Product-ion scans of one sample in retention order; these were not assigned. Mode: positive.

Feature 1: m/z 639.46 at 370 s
639.41	999
361.24	109
407.08	64
380.02	59
553.25	50
337.12	46
297.06	44
603.25	44
301.14	42
328.15	42

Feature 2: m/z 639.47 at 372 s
639.41	999
553.31	46
389.08	38
171.68	36
288.13	32
189.13	31
467.26	31
339.20	30
320.24	29
554.44	29

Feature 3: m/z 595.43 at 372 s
595.38	999
343.27	106
547.54	88
363.11	87
319.23	74
530.07	74
461.11	72
404.85	70
200.12	69
346.83	69

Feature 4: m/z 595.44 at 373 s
595.38	999
469.24	45
315.19	36
317.20	35
509.27	33
316.20	32
177.09	32
216.10	31
343.23	31
459.26	31

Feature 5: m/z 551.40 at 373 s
551.35	999
465.25	119
244.12	100
347.90	93
236.91	82
184.09	74
545.25	72
243.13	71
194.95	70
479.25	70

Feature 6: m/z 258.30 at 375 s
258.28	999
256.30	98
258.15	84
157.10	80
71.67	78
241.57	77
200.54	67
238.25	67
167.07	65
172.04	65

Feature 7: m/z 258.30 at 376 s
258.28	999
256.30	114
256.27	88
258.24	77
125.01	76
172.08	76
190.17	74
185.28	71
219.10	71
218.61	70

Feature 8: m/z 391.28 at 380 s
391.24	999
305.18	147
257.14	121
195.38	96
166.09	91
342.59	88
344.16	84
341.93	80
252.58	78
248.17	77

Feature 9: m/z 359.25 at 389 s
359.22	999
357.14	116
288.92	75
357.20	62
220.93	61
96.99	53
113.04	53
344.23	46
209.88	42
359.28	42

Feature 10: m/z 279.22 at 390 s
279.19	999
149.02	117
173.13	88
277.18	79
277.14	69
236.94	56
245.10	48
279.08	41
128.98	40
194.88	40

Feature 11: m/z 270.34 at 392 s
270.31	999
146.92	75
135.06	74
248.93	69
222.54	66
182.59	65
197.41	64
208.18	64
270.13	62
123.11	61

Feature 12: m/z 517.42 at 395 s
517.37	999
468.10	99
205.10	91
255.67	88
339.04	87
235.14	84
207.06	76
371.17	76
395.10	76
480.29	74

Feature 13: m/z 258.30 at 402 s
258.28	999
213.58	77
60.90	75
188.98	71
195.17	71
227.08	71
135.05	68
182.93	62
207.18	62
86.49	61

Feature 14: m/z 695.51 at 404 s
359.22	999
360.22	249
288.92	143
357.21	105
693.41	99
365.84	85
614.95	85
321.95	82
358.21	82
652.00	71

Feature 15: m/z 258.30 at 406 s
258.28	999
256.27	166
175.11	112
163.05	64
188.02	61
178.99	60
185.11	60
214.91	57
224.20	57
101.10	56

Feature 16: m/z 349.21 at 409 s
349.18	999
301.18	120
261.15	94
347.22	86
302.18	77
270.32	66
220.14	59
332.93	57
199.16	55
184.17	53

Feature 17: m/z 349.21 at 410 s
349.18	999
261.15	305
329.21	109
270.31	86
349.24	86
301.21	74
263.10	70
306.21	68
347.22	67
254.12	63

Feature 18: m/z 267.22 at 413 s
267.20	999
265.15	403
86.71	296
225.08	296
171.10	255
218.15	255
255.43	250
219.03	240
222.55	235
210.89	224

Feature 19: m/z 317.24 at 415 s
317.21	999
315.23	232
317.16	121
195.12	73
315.19	71
244.14	70
64.97	67
275.11	67
62.93	66
301.18	66

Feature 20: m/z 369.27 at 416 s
369.24	999
367.22	172
290.94	105
369.38	90
123.12	84
314.16	84
270.32	82
269.19	80
369.12	79
311.06	77

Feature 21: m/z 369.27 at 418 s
369.24	999
369.17	55
270.32	51
152.06	49
235.08	48
331.93	48
369.00	48
320.94	44
171.03	43
91.06	42

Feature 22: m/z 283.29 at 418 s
165.13	999
254.63	937
137.11	827
171.98	702
209.19	702
268.31	687
281.24	687
160.90	656
153.13	609
113.13	593

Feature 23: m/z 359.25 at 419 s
359.22	999
356.39	23
192.12	20
260.30	20
277.62	20
318.15	20
359.11	19
121.44	19
288.92	19
152.08	18

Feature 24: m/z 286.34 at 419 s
286.31	999
284.33	313
220.93	137
284.29	85
273.08	57
117.07	52
261.77	51
159.75	50
128.55	45
268.31	45

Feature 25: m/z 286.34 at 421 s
286.31	999
284.33	113
200.92	53
227.88	43
161.48	40
217.91	40
142.16	39
109.10	38
113.25	38
220.93	38

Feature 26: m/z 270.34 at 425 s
270.32	999
247.13	94
101.91	92
228.13	90
90.98	89
49.23	87
223.21	87
110.11	84
174.98	84
192.23	82

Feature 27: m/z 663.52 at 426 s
345.24	999
663.47	270
346.24	144
148.22	52
370.29	46
385.17	46
620.81	46
316.36	44
282.11	42
341.21	42

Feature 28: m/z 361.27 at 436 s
361.23	999
274.19	868
235.13	717
223.13	347
343.22	302
275.16	282
315.19	261
275.19	259
344.23	215
359.22	215

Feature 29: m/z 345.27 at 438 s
345.24	999
343.23	189
275.18	61
229.12	58
239.17	57
215.14	52
209.86	51
267.20	51
133.06	50
218.92	50

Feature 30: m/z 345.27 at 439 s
345.24	999
343.22	345
233.15	71
299.19	58
225.13	51
185.13	50
202.09	50
261.99	48
187.11	47
145.10	44

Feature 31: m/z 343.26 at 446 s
343.22	999
215.11	34
167.57	27
277.22	25
221.14	25
184.65	24
195.13	24
317.89	24
131.08	23
189.13	23

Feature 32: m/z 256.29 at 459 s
256.26	999
215.63	74
126.89	72
195.91	71
123.70	64
158.10	64
135.14	63
179.11	61
232.21	61
95.64	56

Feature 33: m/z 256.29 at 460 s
256.26	999
214.11	75
98.11	65
136.19	63
243.61	58
241.21	57
145.07	56
174.60	55
242.15	55
138.11	51

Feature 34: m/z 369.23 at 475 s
369.19	999
369.23	279
281.14	229
263.13	117
215.48	112
184.99	108
157.46	105
250.06	105
264.43	92
105.00	91

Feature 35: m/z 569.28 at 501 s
569.23	999
362.92	91
226.95	68
235.13	48
158.97	45
288.92	45
167.03	41
252.87	40
373.90	38
254.84	36

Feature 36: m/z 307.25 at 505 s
307.23	999
305.16	126
305.21	72
248.93	68
159.11	62
187.06	62
133.10	60
206.09	56
247.13	56
84.38	55

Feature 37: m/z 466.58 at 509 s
466.53	999
466.32	157
451.03	65
466.83	65
406.58	64
158.99	52
289.13	52
359.88	51
158.96	50
226.95	50

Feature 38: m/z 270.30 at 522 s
270.28	999
228.11	63
254.87	61
165.96	60
238.23	60
117.08	58
233.67	54
97.97	52
266.09	52
135.05	51

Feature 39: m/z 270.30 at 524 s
270.28	999
259.30	85
119.70	66
46.63	61
207.18	56
254.25	56
124.01	50
270.18	50
226.67	48

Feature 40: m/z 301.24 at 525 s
301.21	999
258.25	281
301.14	105
240.24	101
276.27	88
257.25	82
301.17	71
235.20	68
95.08	59
263.19	53

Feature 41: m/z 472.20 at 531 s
472.16	999
469.16	969
470.16	616
293.21	262
146.55	183
429.32	174
207.07	170
472.34	151
469.22	147
338.61	141

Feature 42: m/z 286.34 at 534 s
284.29	999
286.31	548
189.16	42

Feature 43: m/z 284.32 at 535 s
284.29	999
247.24	82
149.13	40
281.80	39
111.08	37
179.10	36
123.12	36
255.04	36
195.12	34
139.11	33

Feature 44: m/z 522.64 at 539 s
522.60	999
270.32	114
516.52	65
385.89	62
522.31	48
295.23	47
477.07	47
119.08	46
320.85	46
366.58	46

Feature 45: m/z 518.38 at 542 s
381.29	999
518.34	999
302.90	588
382.29	588
257.15	552
129.99	529
243.28	505
386.27	482
226.96	470
515.36	470

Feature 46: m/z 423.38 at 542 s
423.34	999
313.20	133
288.92	131
295.19	117
364.30	86
183.57	78
405.33	78
359.22	75
423.26	75
423.22	70

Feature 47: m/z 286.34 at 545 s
286.31	999
284.29	211
268.30	72
102.09	60
278.98	55
99.68	47
286.12	44
128.15	42
284.13	40
252.66	39

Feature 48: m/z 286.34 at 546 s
286.31	999
284.29	240
220.93	68
207.18	48
100.09	48
190.06	44
103.08	41
53.03	40
211.17	35
217.89	35

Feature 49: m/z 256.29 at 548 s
256.26	999
124.55	39
137.71	37
159.61	34
116.90	33
46.21	32
254.24	31
102.19	30
235.86	30
47.36	29

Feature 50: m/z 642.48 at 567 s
642.43	999
640.44	258
639.39	167
288.92	127
226.95	115
293.22	99
424.89	97
108.05	91
642.83	83
577.91	82

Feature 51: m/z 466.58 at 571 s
466.53	999
466.59	51
464.54	40
380.28	38
227.07	32
383.16	30
466.44	30
466.39	29
214.25	27
330.26	27

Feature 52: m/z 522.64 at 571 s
522.59	999
270.32	78
455.17	40
184.89	36
345.12	34
271.32	33
242.25	31
439.69	29
200.96	29
522.82	29

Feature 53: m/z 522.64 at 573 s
522.59	999
270.31	53
182.90	35
322.74	32
395.84	31
246.85	31
158.96	29
522.41	28
271.32	27
389.62	27

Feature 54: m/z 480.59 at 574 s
480.55	999
480.33	112
323.87	71
459.37	65
345.20	63
256.29	62
262.93	62
412.07	54
175.96	52
359.36	52

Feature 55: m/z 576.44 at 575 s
576.38	999
574.41	152
226.95	122
306.89	85
252.88	70
573.91	69
232.13	66
249.15	66
574.89	66
566.91	65

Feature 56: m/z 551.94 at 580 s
548.33	999
105.07	941
543.36	941
414.86	903
280.89	883
543.91	883
549.33	865
320.18	845
551.90	845
108.78	807

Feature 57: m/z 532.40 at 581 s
532.36	999
226.95	269
529.37	167
530.37	139
530.32	115
188.61	108
448.42	98
530.52	98
532.30	97
362.94	88

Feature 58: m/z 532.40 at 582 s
532.36	999
530.37	119
262.93	69
226.95	68
264.16	67
276.15	62
244.16	60
521.36	58
499.29	54
188.10	50

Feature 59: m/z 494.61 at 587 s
494.57	999
288.92	145
492.55	140
226.95	111
242.28	83
250.19	59
210.12	56
362.92	52
435.29	51
124.09	50

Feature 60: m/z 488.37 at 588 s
488.33	999
352.90	89
486.50	88
486.34	67
488.05	65
373.21	64
166.16	63
476.47	63
173.07	62
482.28	62

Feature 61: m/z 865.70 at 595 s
865.62	999
226.95	105
559.11	92
490.79	86
301.20	82
388.85	79
227.94	77
185.89	74
430.91	72
294.94	71

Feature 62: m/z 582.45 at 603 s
582.40	999
226.94	90
430.92	60
254.27	59
580.92	58
580.89	56
308.90	55
379.91	55
413.26	55
582.63	55

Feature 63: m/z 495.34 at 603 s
495.30	999
495.57	142
226.95	74
158.96	43
362.92	41
493.55	36
161.78	31
495.63	30
358.85	30
294.93	27

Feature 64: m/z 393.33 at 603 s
393.30	999
149.02	341
150.02	83
279.16	70
167.03	67
358.95	59
59.54	58
281.17	57
393.22	55
151.03	53

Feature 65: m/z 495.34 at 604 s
495.30	999
226.95	57
495.57	55
493.56	37
108.08	18
290.79	15
428.40	15
492.57	15
270.96	14
288.16	14

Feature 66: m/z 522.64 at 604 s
522.60	999
413.26	53
270.31	44
520.33	38
271.32	26
464.51	26
503.61	25
520.60	24
362.20	23
133.08	23

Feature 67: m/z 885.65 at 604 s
495.30	999
496.30	291
413.26	265
494.56	102
885.57	94
414.27	90
497.30	87
226.95	67
495.57	50
301.14	50

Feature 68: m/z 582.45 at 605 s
582.40	999
413.27	151
226.95	126
232.21	103
213.02	75
444.85	75
579.42	72
579.12	70
538.49	69
268.30	67

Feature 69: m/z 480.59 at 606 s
480.55	999
413.27	519
414.27	156
299.92	87
242.28	74
266.18	74
154.06	69
445.76	66
150.82	65
478.75	63

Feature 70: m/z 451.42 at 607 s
451.38	999
413.26	362
414.27	72
318.85	36
304.20	33
144.14	32
416.89	32
296.31	30
413.81	30
414.33	30

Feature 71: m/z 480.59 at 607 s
480.55	999
413.26	297
414.27	68
251.17	63
354.25	62
458.18	61
228.26	59
452.48	57
158.96	51
174.78	51

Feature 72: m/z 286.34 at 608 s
284.29	999
286.31	671
138.22	89
214.21	83
168.12	80
229.06	69
202.46	66
243.13	66
245.89	60
266.29	59

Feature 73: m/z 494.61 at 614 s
494.57	999
226.95	222
492.54	222
158.96	158
242.28	109
362.93	103
288.92	102
489.79	88
263.13	86
403.86	78

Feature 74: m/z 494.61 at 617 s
494.56	999
492.55	227
226.95	153
362.93	102
471.80	91
439.18	83
286.32	68
373.01	67
243.29	61
358.87	61

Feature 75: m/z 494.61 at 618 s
494.56	999
226.95	185
362.93	126
492.55	122
158.96	80
292.92	80
242.28	72
90.98	69
357.15	69
220.93	68

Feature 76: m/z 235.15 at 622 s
235.13	999
135.06	119
122.06	89
128.65	80
190.89	79
203.89	68
105.42	64
126.09	60
219.04	55
55.68	50

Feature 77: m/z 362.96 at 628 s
158.96	999
226.95	759
362.69	148
363.18	99
227.95	90
251.11	90
233.14	82
274.84	80
91.00	79
159.96	79

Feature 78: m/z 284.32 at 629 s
284.29	999
282.13	39
266.28	36
119.06	35
188.39	35
113.15	34
270.12	34
259.07	32
284.21	32
156.78	29

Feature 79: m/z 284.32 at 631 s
284.29	999
76.05	29
207.18	25
193.54	25
232.89	25
284.22	25
284.16	24
266.29	24
117.32	22
204.87	22

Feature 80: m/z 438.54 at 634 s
438.50	999
371.16	107
326.78	31
354.63	30
284.30	28
212.24	28
406.22	27
438.22	27
438.61	26
388.63	26

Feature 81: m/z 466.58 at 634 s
466.53	999
242.28	104
466.83	78
463.32	49
158.96	48
332.21	46
286.27	45
278.73	42
369.92	42
464.28	41

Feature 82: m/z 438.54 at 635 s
438.50	999
371.16	62
186.22	41
242.30	31
319.13	27
146.39	25
204.97	25
373.16	25
187.22	24
354.20	24

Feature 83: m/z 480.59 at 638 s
480.55	999
441.30	85
480.67	43
396.85	39
210.75	37
185.89	36
345.13	36
445.78	35
442.29	35
200.04	32

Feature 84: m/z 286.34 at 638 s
286.31	999
284.29	847
132.17	98
286.35	91
268.30	79
284.60	67
137.09	65
251.20	63
233.89	60
150.93	59

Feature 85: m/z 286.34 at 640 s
286.31	999
284.29	728
77.58	54
174.09	47
172.13	46
124.99	43
193.55	42
119.28	40
176.87	40
224.37	40

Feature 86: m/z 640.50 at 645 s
640.44	999
640.58	35
226.95	34
637.97	32
345.83	27
265.17	25
174.03	24
231.19	23
597.20	23
46.98	22

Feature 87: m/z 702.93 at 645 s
226.95	999
430.91	582
498.90	287
158.96	279
362.93	264
294.94	147
566.89	145
702.85	132
701.40	112
360.33	99

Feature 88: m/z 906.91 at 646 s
226.95	999
362.93	240
702.86	224
770.86	215
158.96	213
634.88	204
430.91	128
233.20	100
701.33	94
294.93	89

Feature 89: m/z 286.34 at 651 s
286.31	999
284.29	106
284.33	95
235.11	50
246.25	49
187.12	47
269.30	46
286.13	46
132.99	44
286.24	44

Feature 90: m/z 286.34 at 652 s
286.31	999
284.29	139
179.17	64
281.90	58
113.09	53
141.16	53
102.33	50
185.18	47
243.88	44
205.08	43

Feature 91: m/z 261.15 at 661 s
261.13	999
259.28	158
103.06	94
194.00	91
261.03	81
186.26	77
115.36	73
258.28	73
259.14	72
153.22	69

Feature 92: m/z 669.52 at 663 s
669.46	999
226.95	418
158.96	327
430.91	271
498.90	151
283.26	124
362.93	122
667.38	113
652.20	111
226.47	95

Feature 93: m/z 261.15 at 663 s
261.13	999
245.13	116
59.28	110
199.30	92
233.90	92
259.09	90
173.64	88
141.03	83
190.99	83
191.86	77

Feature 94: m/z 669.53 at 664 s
669.46	999
226.95	223
430.91	134
158.96	131
311.29	88
362.92	64
265.97	58
264.16	57
669.27	57
498.89	49

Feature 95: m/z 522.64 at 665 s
522.60	999
270.32	38
320.87	37
184.89	34
520.58	32
522.51	16
330.85	16
199.27	13
234.78	12
263.82	12

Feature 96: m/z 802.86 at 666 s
226.95	999
430.91	255
158.96	251
498.90	193
566.89	160
136.11	156
634.87	152
294.93	132
205.08	123
268.94	123

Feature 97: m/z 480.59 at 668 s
480.55	999
441.30	64
345.68	41
273.18	38
270.32	37
276.58	35
411.14	35
230.28	34
478.53	33
226.95	32

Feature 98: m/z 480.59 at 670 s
480.55	999
370.01	30
342.49	28
478.78	27
377.93	26
245.94	26
364.89	26
243.95	25
478.23	25
113.13	25

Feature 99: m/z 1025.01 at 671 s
494.57	999
495.57	222
158.96	128
362.92	123
674.65	89
247.09	84
498.89	81
491.30	79
698.39	76
368.34	74

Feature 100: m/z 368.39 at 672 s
368.35	999
282.31	795
326.34	468
368.42	185
308.33	176
283.32	156
327.34	129
309.34	70
257.74	67
70.71	59

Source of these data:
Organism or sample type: Cyanobacteria
MS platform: maXis
Preparation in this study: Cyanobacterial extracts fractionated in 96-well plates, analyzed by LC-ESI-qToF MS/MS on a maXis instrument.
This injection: method: LC-ESI-qToF MS/MS, maXis
Dataset: Cyanobacteria
